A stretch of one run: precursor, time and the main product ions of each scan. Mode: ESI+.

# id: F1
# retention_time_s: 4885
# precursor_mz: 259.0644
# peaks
95.0866 (160)
145.0582 (192)
155.1691 (102)
156.9720 (227)
169.2205 (98)
177.0893 (350)
185.1367 (420)
187.2402 (162)
193.1855 (244)
199.0729 (593)
200.0429 (120)
203.1930 (301)
215.1520 (223)
216.2380 (139)
217.2607 (864)
240.2620 (121)
241.2816 (856)
242.2044 (999)

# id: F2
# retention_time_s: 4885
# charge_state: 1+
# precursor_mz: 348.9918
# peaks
104.9920 (673)
109.1008 (999)
194.9490 (508)
240.7296 (550)
267.1785 (589)
279.2321 (592)
305.9250 (622)

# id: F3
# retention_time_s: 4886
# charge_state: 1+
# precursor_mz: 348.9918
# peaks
123.0502 (114)
179.0647 (89)
195.0113 (199)
207.1782 (118)
225.2200 (79)
228.1670 (139)
247.2920 (88)
261.2636 (85)
267.1472 (124)
274.2557 (104)
276.1297 (87)
289.2975 (247)
307.2223 (263)
313.1439 (91)
330.2876 (167)
331.3102 (999)
332.3611 (128)
340.6935 (78)

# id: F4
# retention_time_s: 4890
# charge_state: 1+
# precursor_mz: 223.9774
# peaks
98.0810 (130)
110.1382 (140)
116.0789 (165)
123.1022 (117)
124.0794 (280)
135.0844 (91)
147.9576 (122)
161.1895 (101)
164.0214 (999)
164.8891 (249)
166.1673 (148)
167.1926 (222)
168.0470 (121)
180.2283 (250)
181.0164 (312)
183.2173 (383)
206.1142 (744)
207.2010 (253)

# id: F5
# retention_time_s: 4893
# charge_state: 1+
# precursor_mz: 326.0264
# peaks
97.1009 (30)
181.1457 (31)
183.0477 (91)
193.1415 (41)
228.2106 (27)
234.1932 (26)
243.2951 (31)
251.2437 (29)
263.7570 (29)
265.9939 (999)
266.9627 (585)
268.0581 (94)
269.1613 (40)
290.2758 (61)
307.3036 (191)
308.2349 (509)
309.1557 (108)
318.2428 (77)

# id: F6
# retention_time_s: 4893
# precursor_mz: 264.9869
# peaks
221.9924 (46)
222.9768 (999)
223.9781 (775)
224.9789 (228)
264.9870 (802)

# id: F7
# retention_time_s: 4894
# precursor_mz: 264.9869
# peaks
109.1345 (73)
111.0941 (49)
123.1241 (68)
125.0496 (41)
151.1411 (65)
152.8976 (59)
175.0693 (45)
181.0759 (68)
205.1161 (165)
206.1432 (65)
207.1625 (140)
209.0779 (100)
219.2335 (75)
221.1640 (97)
223.0756 (62)
246.1986 (62)
247.1930 (999)
248.1768 (73)

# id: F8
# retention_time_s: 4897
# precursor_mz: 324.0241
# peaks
179.1545 (132)
180.0095 (120)
181.0136 (133)
189.1747 (100)
235.2621 (95)
236.2079 (98)
263.3218 (99)
264.0524 (999)
265.0110 (916)
266.0398 (246)
267.1621 (88)
278.2672 (109)
282.0662 (175)
283.1487 (93)
289.2987 (163)
305.2347 (385)
306.2440 (814)
307.2775 (231)

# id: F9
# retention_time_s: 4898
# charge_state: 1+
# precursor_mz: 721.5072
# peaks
184.0333 (515)
395.3494 (134)
571.1736 (143)
576.2750 (147)
580.8575 (173)
608.7232 (133)
636.3697 (230)
639.6114 (167)
646.0959 (139)
660.5978 (248)
661.5601 (999)
663.1336 (133)
685.7397 (210)
686.7058 (212)
691.0420 (141)
703.1606 (338)
703.9197 (841)
704.8289 (149)

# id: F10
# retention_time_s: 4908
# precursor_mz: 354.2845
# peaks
103.0053 (999)
113.0117 (20)
174.0966 (22)
175.0943 (749)
208.2584 (23)
224.1606 (23)
252.1573 (39)
267.1273 (45)
273.1585 (20)
292.1690 (35)
294.1139 (36)
295.0828 (45)
296.2363 (28)
318.2892 (54)
336.2671 (258)
337.3085 (454)

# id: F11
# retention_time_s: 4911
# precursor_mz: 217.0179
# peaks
85.0858 (42)
115.0554 (33)
119.0609 (52)
129.9708 (73)
147.0144 (66)
155.0581 (547)
157.0325 (973)
158.0303 (249)
171.0478 (24)
173.1311 (503)
174.0460 (61)
175.2115 (296)
188.1746 (117)
199.1491 (999)

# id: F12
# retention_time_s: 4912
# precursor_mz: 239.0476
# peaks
116.9679 (324)
117.9712 (99)
124.1121 (22)
138.0004 (585)
138.9850 (30)
156.0114 (75)
162.0005 (329)
164.1431 (28)
179.0269 (999)
180.0108 (48)
180.9951 (417)
182.1539 (126)
195.0364 (116)
196.0395 (389)
196.1694 (45)
197.0408 (751)
221.2023 (49)
222.1864 (54)

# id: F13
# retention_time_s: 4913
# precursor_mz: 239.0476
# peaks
111.0504 (23)
115.0905 (27)
123.0408 (30)
133.1316 (78)
137.0273 (23)
137.9464 (38)
141.1574 (25)
169.1216 (26)
174.0560 (27)
179.0101 (999)
181.2126 (53)
182.1461 (67)
193.2191 (77)
195.1991 (54)
196.1631 (248)
196.9866 (423)
221.1227 (560)
222.1337 (98)

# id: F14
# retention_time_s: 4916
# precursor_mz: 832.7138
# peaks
183.9582 (999)
355.1133 (217)
356.1382 (45)
428.9858 (52)
441.3551 (41)
575.6513 (55)
576.7199 (42)
691.7527 (38)
693.1381 (33)
702.8406 (30)
742.9585 (38)
747.6259 (56)
772.7119 (78)
773.6780 (104)
774.7759 (100)
788.7975 (47)
814.7181 (320)
815.6165 (110)

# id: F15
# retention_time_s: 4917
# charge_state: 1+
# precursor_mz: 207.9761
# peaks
70.9991 (288)
116.0026 (141)
117.0374 (99)
124.0297 (318)
137.9433 (56)
162.1800 (138)
165.1214 (324)
165.9632 (54)
166.9423 (238)
190.1566 (999)
191.1349 (567)

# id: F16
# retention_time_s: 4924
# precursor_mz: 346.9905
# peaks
151.1683 (93)
174.9923 (79)
187.0728 (304)
211.1784 (164)
253.3192 (85)
263.3106 (88)
265.1984 (302)
271.2318 (98)
283.2728 (91)
287.2286 (437)
289.1386 (99)
290.1967 (99)
291.2846 (110)
301.3360 (85)
305.2354 (260)
306.1260 (101)
311.3174 (147)
329.3910 (999)

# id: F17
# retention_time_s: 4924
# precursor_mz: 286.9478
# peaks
104.9921 (999)
159.0393 (23)
160.9768 (36)
173.0195 (27)
177.0676 (408)
204.9606 (26)
219.7833 (27)
252.0791 (27)

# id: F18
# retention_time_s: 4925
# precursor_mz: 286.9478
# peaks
88.9859 (58)
104.9652 (999)
105.9998 (78)
136.9788 (70)
154.9437 (85)
177.2212 (299)
205.0120 (208)
209.0894 (96)
213.1154 (69)
222.9242 (113)
225.0022 (90)
227.0086 (215)
228.8920 (224)
243.9103 (95)
245.2535 (113)
268.2624 (157)
269.2317 (652)
270.2677 (193)

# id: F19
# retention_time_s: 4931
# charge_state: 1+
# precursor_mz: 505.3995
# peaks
191.2011 (75)
211.0427 (83)
334.1648 (96)
345.2047 (73)
375.3393 (74)
417.3495 (100)
423.1282 (79)
431.2194 (124)
445.4040 (365)
446.1678 (82)
447.2909 (370)
460.3958 (117)
470.2582 (74)
473.2407 (77)
487.5402 (999)
488.4088 (398)
496.8761 (534)
499.1370 (97)

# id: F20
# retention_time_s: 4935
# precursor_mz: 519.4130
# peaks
209.0558 (61)
353.2616 (100)
405.1428 (68)
413.0443 (73)
434.1627 (95)
435.1720 (65)
437.1627 (65)
445.3875 (181)
459.4413 (385)
460.4951 (120)
461.3842 (211)
475.4794 (63)
483.4226 (84)
489.2771 (87)
491.5016 (75)
501.5139 (999)
502.3787 (173)
511.3465 (67)

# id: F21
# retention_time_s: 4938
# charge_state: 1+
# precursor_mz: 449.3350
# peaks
86.1116 (192)
141.1453 (415)
142.1375 (437)
220.1064 (97)
289.1320 (192)
290.2797 (533)
291.2412 (498)
307.1431 (107)
308.2669 (217)
309.3220 (196)
365.4394 (121)
375.3154 (94)
389.0987 (565)
390.3359 (98)
391.3673 (259)
414.4745 (115)
431.4121 (999)
432.3578 (246)

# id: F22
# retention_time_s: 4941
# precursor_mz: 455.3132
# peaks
123.0620 (92)
209.1122 (84)
223.1375 (129)
255.2642 (94)
315.1882 (269)
325.3036 (87)
329.3183 (178)
359.2196 (167)
367.3911 (124)
370.4266 (106)
371.2101 (267)
373.0325 (256)
395.2046 (290)
396.1541 (110)
397.1277 (103)
420.4802 (84)
437.3659 (999)
438.2296 (313)

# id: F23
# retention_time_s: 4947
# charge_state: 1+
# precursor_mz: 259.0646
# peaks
99.1061 (100)
108.8996 (81)
111.9860 (111)
119.0326 (183)
123.0979 (111)
133.1090 (74)
147.1776 (197)
149.1169 (173)
156.1908 (190)
157.0041 (246)
175.0794 (144)
185.1347 (268)
199.0538 (350)
215.2571 (73)
217.1144 (553)
231.2933 (194)
241.1309 (999)
259.0629 (826)

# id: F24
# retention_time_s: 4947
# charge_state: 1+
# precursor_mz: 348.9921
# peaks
95.0849 (439)
119.0650 (441)
135.0444 (446)
168.9430 (345)
225.9000 (346)
288.9819 (999)
306.7942 (366)
313.7341 (454)
326.1836 (348)

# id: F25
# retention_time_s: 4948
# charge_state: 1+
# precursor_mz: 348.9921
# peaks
138.9658 (108)
147.1340 (64)
191.2149 (58)
195.1010 (76)
205.2503 (95)
233.1596 (91)
247.2265 (142)
251.2765 (121)
289.2020 (253)
291.2759 (90)
305.2466 (85)
306.3098 (76)
307.1687 (97)
313.3179 (141)
326.1434 (64)
331.2776 (999)
332.2205 (114)
340.3265 (80)

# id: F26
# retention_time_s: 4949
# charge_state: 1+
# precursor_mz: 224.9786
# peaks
123.0815 (101)
125.0931 (42)
127.0818 (53)
141.0215 (40)
147.1760 (37)
151.1044 (110)
161.1986 (58)
165.1229 (157)
167.0886 (79)
168.0739 (146)
179.2186 (249)
181.1674 (47)
182.2140 (138)
183.1159 (249)
183.9625 (160)
196.9930 (79)
207.2059 (999)
208.1461 (118)

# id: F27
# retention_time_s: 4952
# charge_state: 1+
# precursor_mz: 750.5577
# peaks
185.0955 (107)
250.2015 (100)
364.3129 (999)
365.3423 (101)
387.3609 (366)
390.2563 (372)
392.2702 (215)
408.2973 (112)
507.5082 (95)
609.7687 (123)
626.7598 (113)
665.3967 (153)
691.5668 (229)
692.5487 (297)
707.7661 (448)
728.9601 (95)
732.6685 (625)
733.8406 (202)

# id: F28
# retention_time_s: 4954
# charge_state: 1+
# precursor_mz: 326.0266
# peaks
88.1182 (48)
123.0613 (54)
193.8760 (71)
195.1310 (63)
207.1589 (64)
214.1159 (52)
226.8012 (48)
252.2069 (46)
265.2148 (119)
266.0310 (999)
266.9991 (532)
268.1556 (50)
282.2274 (42)
284.2145 (51)
284.9149 (78)
298.3253 (90)
308.3276 (603)
309.2644 (248)

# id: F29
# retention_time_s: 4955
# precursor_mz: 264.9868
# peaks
221.9924 (48)
222.9770 (999)
223.9782 (785)
224.9790 (225)
264.9872 (829)

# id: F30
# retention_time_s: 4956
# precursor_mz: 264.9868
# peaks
105.0133 (88)
136.9423 (59)
149.0241 (107)
163.1866 (94)
169.1613 (65)
173.1599 (53)
175.1748 (71)
180.9430 (57)
191.0017 (53)
205.1228 (214)
207.1093 (173)
209.1480 (64)
219.1599 (183)
223.1211 (140)
229.1928 (55)
237.2414 (110)
247.1721 (999)
248.1856 (207)

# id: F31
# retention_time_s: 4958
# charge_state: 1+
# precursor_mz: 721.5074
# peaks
184.0268 (566)
185.0379 (280)
333.1840 (182)
435.3483 (185)
515.8162 (195)
576.5203 (241)
606.6989 (189)
633.5583 (231)
636.2676 (263)
646.7693 (212)
661.0115 (523)
661.8921 (902)
663.3807 (356)
685.4616 (187)
691.1278 (278)
702.5914 (289)
703.6483 (999)
704.6572 (401)

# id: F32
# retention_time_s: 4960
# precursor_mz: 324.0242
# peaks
163.1114 (81)
180.0378 (146)
210.1802 (80)
220.9510 (70)
243.0228 (109)
251.2217 (68)
254.0685 (74)
264.0142 (999)
264.9724 (615)
266.0394 (328)
267.0857 (79)
282.0103 (80)
283.1779 (72)
288.1692 (112)
289.2566 (106)
305.2695 (167)
306.2618 (955)
307.2704 (261)

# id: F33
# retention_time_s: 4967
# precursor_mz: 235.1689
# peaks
113.1296 (29)
121.0918 (51)
149.0961 (26)
163.1615 (22)
175.1396 (126)
176.1808 (81)
177.1618 (74)
178.1788 (22)
179.1891 (121)
180.1724 (23)
189.2321 (35)
191.1775 (21)
193.0414 (999)
194.1851 (35)
197.1559 (31)
207.1812 (41)
217.2248 (498)
218.2100 (96)

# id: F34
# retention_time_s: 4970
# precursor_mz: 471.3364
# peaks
270.2945 (290)
271.2156 (233)
281.0317 (156)
288.9958 (196)
329.2401 (158)
330.2314 (673)
331.2798 (170)
339.2711 (142)
383.3553 (145)
387.1364 (182)
389.2544 (224)
397.2278 (195)
411.2556 (387)
412.1165 (201)
413.3396 (554)
436.2365 (172)
453.4334 (999)
454.4417 (367)

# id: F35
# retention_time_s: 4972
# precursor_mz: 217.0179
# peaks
106.9892 (53)
110.0977 (40)
114.0315 (59)
115.1023 (166)
128.9885 (55)
147.1126 (58)
155.1167 (441)
157.0629 (999)
157.9778 (96)
163.0329 (39)
173.0039 (715)
175.1543 (38)
177.1399 (22)
189.1396 (116)
199.0334 (570)

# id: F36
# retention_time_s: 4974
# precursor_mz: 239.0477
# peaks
116.9679 (304)
117.9711 (104)
133.0860 (31)
138.0004 (585)
138.9847 (49)
139.1120 (26)
156.0107 (41)
162.0005 (302)
179.0269 (999)
180.0109 (53)
180.9950 (467)
182.1539 (149)
195.0357 (86)
196.0394 (401)
196.1703 (29)
197.0407 (774)
221.2019 (42)
222.1841 (51)

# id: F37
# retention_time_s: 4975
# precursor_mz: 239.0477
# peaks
81.0521 (33)
133.0799 (80)
139.0016 (38)
151.0554 (35)
175.1371 (28)
177.0413 (57)
178.9809 (999)
180.1026 (45)
181.1253 (74)
182.0922 (102)
193.0682 (77)
195.2180 (38)
196.0956 (160)
197.0094 (367)
203.2038 (62)
220.1829 (46)
221.1125 (443)
222.1373 (103)

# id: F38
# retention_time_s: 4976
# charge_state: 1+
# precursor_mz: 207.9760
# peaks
96.8831 (10)
98.1037 (11)
108.0304 (13)
126.0249 (13)
142.1838 (13)
150.0075 (18)
166.0868 (41)
177.8829 (11)
188.1203 (12)
190.1221 (20)
190.1586 (23)
205.0172 (10)
207.9760 (999)

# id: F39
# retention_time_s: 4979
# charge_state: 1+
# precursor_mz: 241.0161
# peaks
85.0641 (35)
111.0994 (43)
113.0999 (37)
135.1667 (25)
139.0422 (23)
151.1610 (22)
157.1514 (24)
165.9990 (24)
177.1004 (24)
179.2199 (30)
180.9418 (999)
182.0064 (769)
183.1033 (116)
195.1431 (94)
199.1826 (124)
200.0597 (26)
223.1634 (652)
224.1105 (53)

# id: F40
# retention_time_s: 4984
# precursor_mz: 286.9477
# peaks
104.9920 (999)
124.9993 (28)
160.9785 (22)
177.0676 (229)
204.9563 (39)
205.0472 (20)
217.2755 (23)

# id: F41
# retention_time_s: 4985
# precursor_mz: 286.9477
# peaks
104.8769 (999)
112.0129 (71)
151.1049 (57)
154.9669 (182)
175.1000 (56)
177.0631 (182)
205.2552 (154)
211.1038 (73)
213.2242 (167)
227.0735 (75)
229.1361 (173)
239.1373 (101)
244.1087 (54)
245.2191 (122)
251.1963 (56)
259.1636 (75)
269.0334 (719)
270.1257 (153)

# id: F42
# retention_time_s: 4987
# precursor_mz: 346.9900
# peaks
163.1014 (180)
180.9772 (157)
186.9081 (207)
235.0806 (227)
259.1755 (471)
261.0218 (185)
273.1930 (196)
285.2848 (244)
287.1837 (300)
289.1862 (345)
290.9103 (214)
304.1679 (223)
305.1335 (419)
306.0424 (440)
311.2277 (151)
323.7522 (215)
329.2945 (999)
330.2590 (346)

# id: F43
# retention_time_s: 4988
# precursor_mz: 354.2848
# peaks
103.0024 (999)
175.0679 (715)
191.0406 (30)
222.1642 (40)
239.1908 (26)
266.2102 (58)
267.0133 (62)
284.3478 (37)
285.0338 (27)
292.3057 (57)
294.2747 (52)
295.1686 (26)
296.1848 (40)
300.1817 (61)
318.3348 (89)
319.2872 (29)
336.3110 (314)
337.2554 (539)

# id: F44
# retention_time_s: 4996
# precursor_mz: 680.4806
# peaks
151.0321 (116)
532.4684 (104)
534.3174 (109)
535.5806 (120)
560.7649 (86)
584.9372 (92)
592.6964 (181)
595.5088 (471)
598.4691 (194)
620.3466 (446)
621.5283 (138)
622.8433 (308)
624.5405 (430)
634.3866 (113)
636.6624 (84)
645.6625 (158)
662.5252 (999)
663.5356 (599)

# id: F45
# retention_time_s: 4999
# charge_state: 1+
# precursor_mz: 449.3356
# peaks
100.1278 (130)
141.0338 (452)
142.1599 (360)
149.0982 (95)
219.1523 (101)
263.1126 (86)
289.3033 (229)
290.1739 (454)
291.1860 (337)
309.2311 (171)
389.2796 (305)
390.1807 (104)
391.3540 (206)
403.2634 (122)
405.1884 (108)
413.4209 (148)
431.4765 (999)
432.4636 (463)

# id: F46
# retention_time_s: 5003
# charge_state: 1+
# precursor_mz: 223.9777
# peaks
124.1351 (319)
134.0663 (75)
138.0664 (179)
138.8961 (112)
148.1240 (131)
151.0972 (89)
153.1584 (91)
163.9453 (999)
165.2165 (80)
166.1533 (309)
167.0927 (378)
182.0711 (224)
183.0613 (64)
188.0523 (71)
196.0211 (140)
196.9940 (95)
206.1542 (691)
207.1661 (125)

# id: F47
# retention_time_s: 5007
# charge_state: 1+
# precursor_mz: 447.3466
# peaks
85.0136 (202)
98.9913 (170)
141.0283 (723)
148.9218 (62)
289.0334 (999)
307.1745 (325)
387.2714 (22)
429.3950 (41)
431.1971 (28)

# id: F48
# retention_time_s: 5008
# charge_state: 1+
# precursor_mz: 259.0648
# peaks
133.0825 (78)
156.1079 (66)
156.9814 (65)
177.1283 (121)
184.1440 (48)
185.2313 (183)
189.1322 (66)
193.1646 (49)
198.1170 (86)
199.1219 (193)
201.9720 (42)
215.1084 (187)
217.0923 (267)
224.0272 (45)
231.0361 (47)
241.1414 (999)
242.2127 (171)
243.0106 (45)

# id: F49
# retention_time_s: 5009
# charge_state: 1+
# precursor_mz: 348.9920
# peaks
179.0547 (78)
186.9831 (113)
199.1134 (70)
243.0063 (88)
249.3041 (95)
253.1252 (88)
261.1598 (171)
267.1237 (123)
289.1180 (272)
291.0479 (107)
303.2946 (157)
304.6853 (76)
307.3361 (139)
313.2919 (111)
321.1964 (57)
330.3579 (123)
331.3624 (999)
332.4044 (65)

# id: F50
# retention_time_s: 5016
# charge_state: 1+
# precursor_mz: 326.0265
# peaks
166.2169 (44)
173.0099 (59)
193.1147 (57)
236.0300 (50)
244.1396 (49)
251.2762 (72)
266.0680 (999)
267.1000 (576)
269.2905 (64)
270.3116 (52)
282.3025 (88)
284.2681 (70)
290.3326 (54)
291.3031 (134)
298.9550 (48)
307.3802 (205)
308.2364 (457)
309.3215 (175)

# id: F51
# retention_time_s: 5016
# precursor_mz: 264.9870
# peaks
221.9928 (42)
222.9769 (999)
223.9782 (756)
224.9789 (237)
264.9871 (811)

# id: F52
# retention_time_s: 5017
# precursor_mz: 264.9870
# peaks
109.0487 (58)
122.1053 (42)
123.0764 (83)
132.9247 (53)
137.1129 (87)
151.1339 (115)
177.1499 (158)
181.0568 (128)
191.1333 (93)
205.1357 (188)
209.2409 (43)
219.2242 (107)
221.1201 (77)
223.1617 (150)
229.2608 (88)
246.2971 (84)
247.2146 (999)
248.1772 (148)

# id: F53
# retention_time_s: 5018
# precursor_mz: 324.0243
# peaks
81.1035 (95)
139.0085 (88)
179.9939 (248)
181.0886 (161)
212.2371 (75)
239.1660 (116)
246.2389 (75)
250.1261 (79)
263.0840 (90)
264.0692 (896)
265.0073 (880)
266.1781 (357)
278.2830 (109)
288.2590 (167)
292.1421 (105)
305.3449 (331)
306.2047 (999)
307.1553 (484)

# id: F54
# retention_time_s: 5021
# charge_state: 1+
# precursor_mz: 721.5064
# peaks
184.0748 (708)
185.1044 (169)
397.4645 (185)
409.8094 (407)
445.3381 (206)
537.4238 (401)
538.6588 (519)
540.7224 (229)
591.4840 (286)
635.0513 (278)
637.3477 (417)
639.5229 (191)
661.6104 (999)
663.6019 (303)
685.7627 (328)
702.6888 (397)
703.7244 (647)
704.5375 (420)

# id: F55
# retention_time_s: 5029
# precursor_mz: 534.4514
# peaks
283.1189 (80)
403.2483 (83)
447.2487 (87)
449.3478 (178)
450.2811 (102)
453.0334 (242)
474.0884 (554)
475.1114 (230)
476.4301 (181)
488.4774 (150)
489.3791 (81)
492.3981 (107)
498.4500 (215)
499.4259 (86)
516.4673 (999)
517.5646 (726)
525.3401 (126)
526.1316 (132)

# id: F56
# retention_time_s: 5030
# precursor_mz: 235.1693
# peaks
115.0547 (38)
122.1159 (30)
123.0779 (36)
130.9711 (27)
135.0680 (36)
147.1189 (52)
151.1484 (28)
165.1309 (65)
175.0200 (136)
179.1617 (171)
191.2030 (25)
192.0703 (38)
193.1192 (999)
194.1709 (66)
207.2298 (40)

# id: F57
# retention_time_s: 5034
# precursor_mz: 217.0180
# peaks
59.0307 (74)
111.0517 (35)
114.9423 (284)
118.9781 (32)
129.1154 (281)
130.0137 (64)
151.0767 (82)
154.9995 (817)
157.1138 (529)
158.0685 (101)
159.0564 (125)
172.0713 (49)
173.1317 (652)
175.1286 (190)
175.8961 (55)
190.0515 (32)
199.1434 (999)
200.1101 (84)

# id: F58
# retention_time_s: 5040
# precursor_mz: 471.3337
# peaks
123.1038 (145)
172.1194 (147)
239.1942 (193)
270.3063 (392)
271.2724 (175)
329.2944 (199)
330.2052 (173)
331.2353 (234)
383.3475 (154)
386.1275 (176)
387.3457 (170)
397.3992 (232)
411.1638 (876)
412.2010 (189)
413.2796 (691)
414.3424 (136)
453.4554 (999)
454.4578 (241)

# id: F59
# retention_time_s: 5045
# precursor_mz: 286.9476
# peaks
104.9921 (999)
177.0675 (253)
204.9566 (32)
223.9159 (22)
277.7145 (21)

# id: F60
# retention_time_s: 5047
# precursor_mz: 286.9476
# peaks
104.9740 (999)
156.1761 (84)
173.1657 (89)
175.0835 (58)
177.1794 (133)
183.1528 (63)
191.1988 (69)
201.0050 (76)
205.0614 (371)
211.0998 (52)
224.9988 (45)
227.1153 (422)
228.0687 (176)
228.9613 (203)
241.2012 (84)
246.0490 (65)
269.2274 (595)
270.2079 (280)

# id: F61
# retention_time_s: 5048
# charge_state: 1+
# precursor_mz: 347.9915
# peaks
86.0886 (222)
108.0246 (130)
121.0826 (155)
124.1440 (142)
163.1266 (117)
179.1397 (119)
219.2624 (149)
223.2646 (118)
241.1924 (207)
243.2318 (160)
247.2348 (231)
263.2057 (314)
278.1720 (211)
288.1508 (583)
290.0425 (259)
306.0807 (165)
329.3505 (112)
330.2661 (999)

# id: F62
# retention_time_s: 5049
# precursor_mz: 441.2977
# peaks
193.0353 (93)
209.1142 (90)
265.1206 (87)
279.1934 (97)
283.1619 (87)
297.3040 (85)
309.2586 (184)
311.2076 (102)
315.2312 (249)
353.2866 (81)
359.3467 (147)
367.2986 (164)
381.2631 (919)
383.2287 (240)
397.1441 (84)
405.2351 (138)
423.3635 (999)
424.4067 (244)

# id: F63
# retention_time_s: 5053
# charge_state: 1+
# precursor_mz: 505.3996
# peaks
277.1901 (84)
281.2481 (82)
290.9663 (120)
295.1996 (75)
341.2439 (89)
406.1778 (63)
417.2363 (155)
420.2020 (149)
421.1458 (62)
423.2502 (108)
443.4017 (97)
445.4474 (440)
447.2274 (156)
463.3604 (99)
469.4725 (94)
487.3724 (999)
488.4257 (517)
497.2138 (753)

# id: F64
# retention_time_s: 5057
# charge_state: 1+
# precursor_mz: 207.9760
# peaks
101.9031 (13)
148.1132 (19)
151.1227 (17)
166.0862 (50)
190.1229 (26)
190.1595 (17)
207.9762 (999)

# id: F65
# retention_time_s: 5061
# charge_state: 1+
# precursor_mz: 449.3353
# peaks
99.0284 (291)
141.1104 (380)
142.0750 (231)
143.1754 (87)
289.0826 (143)
290.1742 (295)
291.2048 (365)
309.3132 (138)
335.2769 (90)
389.2852 (443)
390.2519 (109)
391.2928 (178)
393.3482 (86)
407.3170 (110)
414.3551 (86)
431.5050 (999)
432.4127 (178)
433.2382 (90)

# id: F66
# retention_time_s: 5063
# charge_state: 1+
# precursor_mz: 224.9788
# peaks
109.1436 (31)
110.9373 (37)
126.1465 (35)
137.1610 (94)
140.1653 (130)
141.0757 (27)
155.0212 (36)
165.0647 (158)
168.0942 (86)
169.1756 (55)
179.0854 (185)
182.2062 (88)
183.1701 (153)
184.0302 (177)
196.9746 (58)
207.1266 (999)
208.1060 (152)
209.0110 (49)

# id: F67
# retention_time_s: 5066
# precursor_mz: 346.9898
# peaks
149.0138 (107)
185.0423 (102)
186.9713 (152)
205.1854 (94)
207.1882 (92)
221.0838 (156)
264.9028 (118)
287.0548 (442)
287.7742 (90)
289.3328 (259)
291.1547 (122)
305.1635 (135)
305.8660 (83)
313.3499 (128)
324.2451 (165)
329.2547 (999)
330.3506 (440)
343.2010 (83)

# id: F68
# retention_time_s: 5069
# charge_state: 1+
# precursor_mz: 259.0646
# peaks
90.0890 (104)
137.0288 (86)
138.9736 (62)
147.0966 (96)
149.0993 (64)
156.9577 (110)
167.1736 (71)
172.9903 (58)
175.1097 (114)
177.0816 (115)
187.1479 (58)
200.0942 (57)
213.0439 (106)
217.1145 (491)
218.0909 (59)
221.2578 (111)
241.2039 (999)
242.2056 (144)

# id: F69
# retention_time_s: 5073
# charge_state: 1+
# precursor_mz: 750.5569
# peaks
361.2579 (178)
364.4069 (935)
387.3613 (144)
390.3058 (543)
392.3549 (139)
441.6960 (128)
609.7564 (241)
627.6418 (135)
648.7085 (135)
665.3520 (264)
669.4519 (109)
690.6415 (282)
691.5959 (124)
692.7910 (124)
707.7192 (218)
732.6302 (999)
733.7039 (124)
742.4483 (155)

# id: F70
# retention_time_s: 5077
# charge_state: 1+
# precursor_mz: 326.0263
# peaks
123.0133 (41)
163.1316 (32)
169.0932 (42)
180.9843 (31)
183.0364 (44)
186.1308 (41)
210.1167 (32)
256.2500 (51)
263.2044 (78)
265.3108 (92)
265.9897 (999)
267.0832 (378)
268.1853 (36)
284.2277 (31)
290.2775 (70)
307.2832 (162)
308.2708 (288)
309.2522 (73)

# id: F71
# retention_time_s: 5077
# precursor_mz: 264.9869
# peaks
221.9924 (48)
222.9769 (999)
223.9781 (793)
224.9790 (229)
264.9870 (848)

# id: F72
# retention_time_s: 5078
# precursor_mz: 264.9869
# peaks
123.0993 (60)
151.0994 (76)
152.0651 (67)
163.1035 (93)
177.2309 (116)
181.0450 (67)
191.0269 (74)
193.1457 (96)
205.1068 (189)
207.0633 (138)
209.1572 (68)
219.1340 (107)
221.1462 (75)
223.1311 (235)
237.2163 (66)
246.2988 (78)
247.1888 (999)
248.2590 (226)

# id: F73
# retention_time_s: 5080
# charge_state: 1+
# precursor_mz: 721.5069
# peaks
136.0520 (58)
184.0734 (999)
185.0757 (122)
236.1395 (59)
254.0121 (65)
269.1515 (72)
289.9206 (68)
315.9298 (80)
406.1374 (59)
412.9924 (63)
429.2057 (55)
437.9468 (67)
667.5067 (78)

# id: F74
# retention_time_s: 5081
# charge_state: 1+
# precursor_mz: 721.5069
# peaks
183.9322 (648)
415.2622 (207)
443.2630 (313)
555.6899 (584)
597.5260 (307)
609.6777 (295)
633.8373 (231)
637.2881 (232)
659.5236 (332)
660.9576 (545)
661.6105 (763)
663.2485 (648)
663.9832 (262)
677.4592 (340)
685.7211 (342)
702.9260 (931)
703.6702 (999)
704.8278 (275)

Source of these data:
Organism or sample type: Homo sapiens
Mass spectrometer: LTQ Orbitrap Velos
Preparation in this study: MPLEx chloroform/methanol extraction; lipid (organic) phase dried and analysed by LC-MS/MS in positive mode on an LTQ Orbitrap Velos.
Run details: material: Calu-3 2B4 cells; treatment: MERS-CoV delta4b mutant infection; method: lipidomics, positive mode; time: 0 hours
Title: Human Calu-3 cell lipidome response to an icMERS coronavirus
